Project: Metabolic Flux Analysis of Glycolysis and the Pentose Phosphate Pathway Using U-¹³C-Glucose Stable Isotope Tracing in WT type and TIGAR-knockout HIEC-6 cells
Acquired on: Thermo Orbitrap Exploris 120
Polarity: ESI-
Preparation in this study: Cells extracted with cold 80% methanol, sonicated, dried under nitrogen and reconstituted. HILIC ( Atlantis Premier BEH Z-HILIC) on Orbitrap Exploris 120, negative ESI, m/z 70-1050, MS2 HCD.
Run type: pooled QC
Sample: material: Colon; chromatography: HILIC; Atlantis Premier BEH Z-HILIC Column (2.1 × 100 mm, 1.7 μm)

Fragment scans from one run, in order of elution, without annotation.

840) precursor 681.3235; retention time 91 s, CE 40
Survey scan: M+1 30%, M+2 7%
strong (>30%): 201.071 202.079 203.087
medium (5-30%): 599.324
weak (<5%): 71.080 85.027 152.997 201.031 201.093 231.183 235.216 273.104 283.266 609.976

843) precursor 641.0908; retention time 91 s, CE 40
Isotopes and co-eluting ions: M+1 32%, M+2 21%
strong (>30%): 201.071 202.079 203.087
weak (<5%): 94.997 187.192 202.058 203.052 219.081 387.345 468.901 540.555 607.153

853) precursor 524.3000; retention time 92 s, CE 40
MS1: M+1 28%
strong (>30%): 201.072 202.079 203.087
weak (<5%): 50.942 152.996 202.977 203.052

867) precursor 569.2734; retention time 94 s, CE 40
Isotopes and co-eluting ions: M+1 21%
strong (>30%): 202.079 203.087
medium (5-30%): 201.072
weak (<5%): 61.989 145.124 202.058 202.103 202.979

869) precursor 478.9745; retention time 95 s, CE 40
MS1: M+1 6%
strong (>30%): 201.072 202.079 203.087
weak (<5%): 61.989 66.881 127.871 202.057 308.871 478.977

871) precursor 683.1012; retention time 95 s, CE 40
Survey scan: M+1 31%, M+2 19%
strong (>30%): 201.071 202.079 203.087
weak (<5%): 59.014 61.046 61.989 191.853 202.056 211.251 258.803 265.787 392.729 486.153

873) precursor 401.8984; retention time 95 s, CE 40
strong (>30%): 61.988 146.966 202.079 203.087
medium (5-30%): 201.072
weak (<5%): 79.925 154.001 203.053 231.943

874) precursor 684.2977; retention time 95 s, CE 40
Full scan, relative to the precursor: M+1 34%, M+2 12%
strong (>30%): 201.072 202.079 203.087
medium (5-30%): 599.324
weak (<5%): 57.054 78.959 96.113 152.996 203.052 241.012 263.223 283.265

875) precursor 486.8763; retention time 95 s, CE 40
strong (>30%): 61.988 146.966 202.079 203.087
medium (5-30%): 201.072 231.944
weak (<5%): 74.928 202.978 219.082 284.999 383.422

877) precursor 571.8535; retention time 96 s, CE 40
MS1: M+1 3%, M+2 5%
strong (>30%): 61.988 146.966 201.072 202.079 203.087
medium (5-30%): 231.944
weak (<5%): 51.037 203.051 316.926 349.361 389.715 423.352

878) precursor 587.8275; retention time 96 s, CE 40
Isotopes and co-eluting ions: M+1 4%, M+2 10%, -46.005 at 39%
strong (>30%): 61.988 146.966 201.072 202.079 203.087
medium (5-30%): 231.945
weak (<5%): 202.057 460.497

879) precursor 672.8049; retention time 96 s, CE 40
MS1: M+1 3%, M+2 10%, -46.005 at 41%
strong (>30%): 146.966 202.079 203.087
medium (5-30%): 61.988 201.072 231.944
weak (<5%): 92.882 113.913 118.009 165.870 202.055 219.084 447.508

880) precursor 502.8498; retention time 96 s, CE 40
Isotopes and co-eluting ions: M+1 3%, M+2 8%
strong (>30%): 61.988 146.966 201.072 202.079 203.087
weak (<5%): 67.899 116.928 151.007 231.944 448.172

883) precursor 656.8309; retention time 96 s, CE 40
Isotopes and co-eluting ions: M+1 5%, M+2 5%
strong (>30%): 61.988 146.966 201.072 202.079 203.087
medium (5-30%): 231.944 401.899
weak (<5%): 202.103 203.052 316.923

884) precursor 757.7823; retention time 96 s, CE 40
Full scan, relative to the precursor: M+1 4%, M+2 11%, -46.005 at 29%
strong (>30%): 146.966 201.071 202.079 203.086
medium (5-30%): 61.988 231.943 316.919 401.898
weak (<5%): 52.024 82.928 101.917 202.014 723.056

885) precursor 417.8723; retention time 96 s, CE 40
strong (>30%): 61.988 146.966 201.072 202.079 203.087
weak (<5%): 67.053 125.923 136.035 346.991

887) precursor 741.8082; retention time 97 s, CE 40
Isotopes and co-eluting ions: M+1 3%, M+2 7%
strong (>30%): 146.966 202.079 203.087
medium (5-30%): 61.988 201.071 202.103 231.945
weak (<5%): 212.770 272.223 316.918 335.895 401.901 419.142 441.076

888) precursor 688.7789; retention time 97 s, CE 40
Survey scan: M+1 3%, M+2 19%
strong (>30%): 146.966 201.071 202.079 203.087
medium (5-30%): 61.988
weak (<5%): 186.182 203.051 231.945 248.790 298.176 665.692

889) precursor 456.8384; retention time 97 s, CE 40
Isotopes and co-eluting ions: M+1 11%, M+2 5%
strong (>30%): 116.929 202.079 203.087
medium (5-30%): 61.989 146.967 201.072 201.907
weak (<5%): 87.927 91.980 247.753 271.986 312.999 345.370

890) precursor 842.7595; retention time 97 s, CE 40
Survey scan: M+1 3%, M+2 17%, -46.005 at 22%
strong (>30%): 201.072 202.079 203.087
medium (5-30%): 61.988 146.966
weak (<5%): 54.991 202.979 240.835 401.902

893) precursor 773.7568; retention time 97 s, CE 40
strong (>30%): 201.071 202.079 203.087
medium (5-30%): 61.988 146.966
weak (<5%): 61.985 71.960 166.837 202.977 350.851 370.823 380.901 470.223 628.138

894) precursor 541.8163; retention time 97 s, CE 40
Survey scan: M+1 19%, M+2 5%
strong (>30%): 201.072 202.079 203.087
medium (5-30%): 61.989 116.929 146.966 201.907
weak (<5%): 58.027 68.964 73.973 92.129 106.147 136.093 187.829 201.032 202.979 219.082 226.821 232.939 241.832 311.823 330.107

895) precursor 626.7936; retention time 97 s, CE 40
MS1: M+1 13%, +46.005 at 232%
strong (>30%): 201.072 202.079 203.087
medium (5-30%): 116.929 146.967
weak (<5%): 61.989 82.010 202.103 393.846

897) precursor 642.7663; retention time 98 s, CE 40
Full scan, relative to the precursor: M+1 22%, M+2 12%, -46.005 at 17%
strong (>30%): 201.071 202.079 203.087
medium (5-30%): 61.989 146.966
weak (<5%): 116.929 201.908 217.873 224.905 259.926 499.663

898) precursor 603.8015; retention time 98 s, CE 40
strong (>30%): 201.071 202.079 203.087
medium (5-30%): 61.989 146.967
weak (<5%): 195.988 228.823 295.059 512.458 598.349

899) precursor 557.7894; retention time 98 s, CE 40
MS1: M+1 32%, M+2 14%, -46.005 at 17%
strong (>30%): 201.072 202.079 203.087
medium (5-30%): 61.988 146.966 202.103
weak (<5%): 202.057 202.978 217.872

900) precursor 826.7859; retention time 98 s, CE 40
strong (>30%): 202.079 203.087
medium (5-30%): 201.072
weak (<5%): 61.988 74.088 146.966 202.059 288.730 441.877 596.258

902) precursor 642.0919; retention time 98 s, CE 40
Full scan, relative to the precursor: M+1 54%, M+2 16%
strong (>30%): 202.079 203.087
medium (5-30%): 201.072
weak (<5%): 61.988 143.978 294.878

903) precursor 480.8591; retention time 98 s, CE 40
strong (>30%): 202.079 203.087
medium (5-30%): 201.071 202.056
weak (<5%): 63.002 74.963 202.978 203.052 341.899

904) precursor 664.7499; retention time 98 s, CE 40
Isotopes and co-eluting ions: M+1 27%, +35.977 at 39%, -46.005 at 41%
strong (>30%): 202.079 203.087
medium (5-30%): 201.071
weak (<5%): 61.988 83.949 98.894 201.889

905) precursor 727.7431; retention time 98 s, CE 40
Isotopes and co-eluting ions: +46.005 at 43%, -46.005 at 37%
strong (>30%): 202.079 203.087
medium (5-30%): 201.072
weak (<5%): 50.617 141.605 286.564

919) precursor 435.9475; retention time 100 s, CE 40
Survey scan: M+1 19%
strong (>30%): 201.071 202.079 203.087
weak (<5%): 202.103 211.919 282.076 362.728

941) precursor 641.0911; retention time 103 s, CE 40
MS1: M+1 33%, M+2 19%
strong (>30%): 201.072 202.079 203.087
weak (<5%): 94.997 202.057 202.103 203.052 219.081 367.319 368.665

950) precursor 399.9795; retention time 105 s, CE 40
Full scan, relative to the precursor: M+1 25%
strong (>30%): 201.072 202.079 203.087
medium (5-30%): 59.014
weak (<5%): 78.041 94.992 202.977 203.052 219.081 235.975 239.284

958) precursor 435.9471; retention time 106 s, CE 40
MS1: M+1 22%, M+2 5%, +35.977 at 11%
strong (>30%): 201.072 202.079 203.087
weak (<5%): 229.929

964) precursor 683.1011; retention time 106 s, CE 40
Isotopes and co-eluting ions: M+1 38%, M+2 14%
strong (>30%): 201.072 202.079 203.087
weak (<5%): 59.014 139.961 155.201 161.091 219.082

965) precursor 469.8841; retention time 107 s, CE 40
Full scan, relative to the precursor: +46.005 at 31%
strong (>30%): 201.071 202.079 203.087
weak (<5%): 64.064 202.976 262.300

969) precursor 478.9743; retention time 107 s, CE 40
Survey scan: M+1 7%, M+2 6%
strong (>30%): 201.071 202.079 203.087
weak (<5%): 105.025 107.105 201.095 202.979

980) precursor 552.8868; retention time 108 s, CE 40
strong (>30%): 201.071 202.079 203.087
weak (<5%): 202.977 219.080 346.869 388.731

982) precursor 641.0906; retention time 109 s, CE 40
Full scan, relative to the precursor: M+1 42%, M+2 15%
strong (>30%): 201.072 202.079 203.087
weak (<5%): 94.997 202.056 202.977 203.033

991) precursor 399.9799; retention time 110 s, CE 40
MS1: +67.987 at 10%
strong (>30%): 201.072 202.079 203.087
medium (5-30%): 59.014
weak (<5%): 115.122 202.058 202.978 205.208 235.974 262.036

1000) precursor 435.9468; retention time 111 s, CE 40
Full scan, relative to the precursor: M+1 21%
strong (>30%): 201.071 202.079 203.087
weak (<5%): 202.978 219.080 229.930

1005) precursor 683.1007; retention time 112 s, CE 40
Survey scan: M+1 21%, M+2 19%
strong (>30%): 201.072 202.079 203.087
weak (<5%): 59.014 143.916 156.088 202.979

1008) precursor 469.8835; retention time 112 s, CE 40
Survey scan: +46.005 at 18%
strong (>30%): 201.071 202.079 203.087
weak (<5%): 143.012 167.078 202.029 202.058 202.977 255.918 302.880 346.867 388.880 406.898

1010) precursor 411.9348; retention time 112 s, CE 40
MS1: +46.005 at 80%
strong (>30%): 202.079 203.087
medium (5-30%): 201.072
weak (<5%): 59.014 92.002 187.914 202.055 202.976 219.082 235.974

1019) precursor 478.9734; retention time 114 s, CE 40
strong (>30%): 201.072 202.079 203.087
weak (<5%): 52.938 100.004

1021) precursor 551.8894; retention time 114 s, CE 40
strong (>30%): 201.072 202.079 203.087
weak (<5%): 109.005 201.032 202.978

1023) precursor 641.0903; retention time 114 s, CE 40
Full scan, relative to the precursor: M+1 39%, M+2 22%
strong (>30%): 202.079 203.087
medium (5-30%): 201.072
weak (<5%): 202.103 217.224 272.973 544.056

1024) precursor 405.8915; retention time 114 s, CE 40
strong (>30%): 201.072 202.079 203.087
weak (<5%): 226.043 320.944

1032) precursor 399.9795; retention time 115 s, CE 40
strong (>30%): 201.071 202.079 203.086
medium (5-30%): 59.014 235.974
weak (<5%): 203.032 219.084 253.967 389.319

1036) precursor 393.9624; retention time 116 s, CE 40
strong (>30%): 201.072 202.079 203.087
medium (5-30%): 59.014 217.004
weak (<5%): 68.895 202.979 246.224

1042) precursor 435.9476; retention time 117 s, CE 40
strong (>30%): 201.072 202.079 203.087
weak (<5%): 59.066 145.869 179.831 211.920 213.808 229.930 260.998

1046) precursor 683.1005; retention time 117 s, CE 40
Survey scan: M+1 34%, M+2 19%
strong (>30%): 202.079 203.087
medium (5-30%): 201.071
weak (<5%): 59.014 163.818 168.120 202.978 203.053 373.435 542.675 636.519

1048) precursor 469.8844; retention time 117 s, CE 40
strong (>30%): 202.079 203.087
medium (5-30%): 201.072
weak (<5%): 51.059 55.910 98.854 124.119 145.895 202.059 219.083 275.333 302.882 346.869

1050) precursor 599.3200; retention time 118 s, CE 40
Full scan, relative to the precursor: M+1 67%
strong (>30%): 201.072 202.079 203.087
weak (<5%): 90.991 145.041 202.058 219.080 599.322

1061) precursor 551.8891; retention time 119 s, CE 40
strong (>30%): 201.071 202.079 203.087
weak (<5%): 51.053 201.025 202.979 321.654

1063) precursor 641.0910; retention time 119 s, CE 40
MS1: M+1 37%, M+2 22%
strong (>30%): 201.072 202.079 203.087
weak (<5%): 71.946 178.110 202.977 203.122 411.814 431.360 435.982 438.519 607.118

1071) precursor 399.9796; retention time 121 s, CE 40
strong (>30%): 201.072 202.079 203.087
medium (5-30%): 59.014 235.974
weak (<5%): 296.005

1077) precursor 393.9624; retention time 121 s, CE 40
strong (>30%): 201.072 202.079 203.087
medium (5-30%): 59.014 217.004
weak (<5%): 174.993 201.032 202.977 219.083

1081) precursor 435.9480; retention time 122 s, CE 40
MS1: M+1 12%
strong (>30%): 201.072 202.079 203.087
weak (<5%): 67.923 71.089 113.155 121.028 185.940 202.977 211.918 229.931 246.837

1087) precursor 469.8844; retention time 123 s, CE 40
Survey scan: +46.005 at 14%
strong (>30%): 201.071 202.079 203.087
weak (<5%): 104.891 170.111 202.978 255.173 346.870

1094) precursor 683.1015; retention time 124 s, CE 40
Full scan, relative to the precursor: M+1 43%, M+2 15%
strong (>30%): 201.071 202.079 203.087
weak (<5%): 50.046 59.014 142.109 203.053 208.079 281.787 291.169 371.208 427.846 607.116

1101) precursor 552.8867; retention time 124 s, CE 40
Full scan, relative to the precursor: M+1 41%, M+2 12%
strong (>30%): 201.072 202.079 203.087
weak (<5%): 201.029 265.289
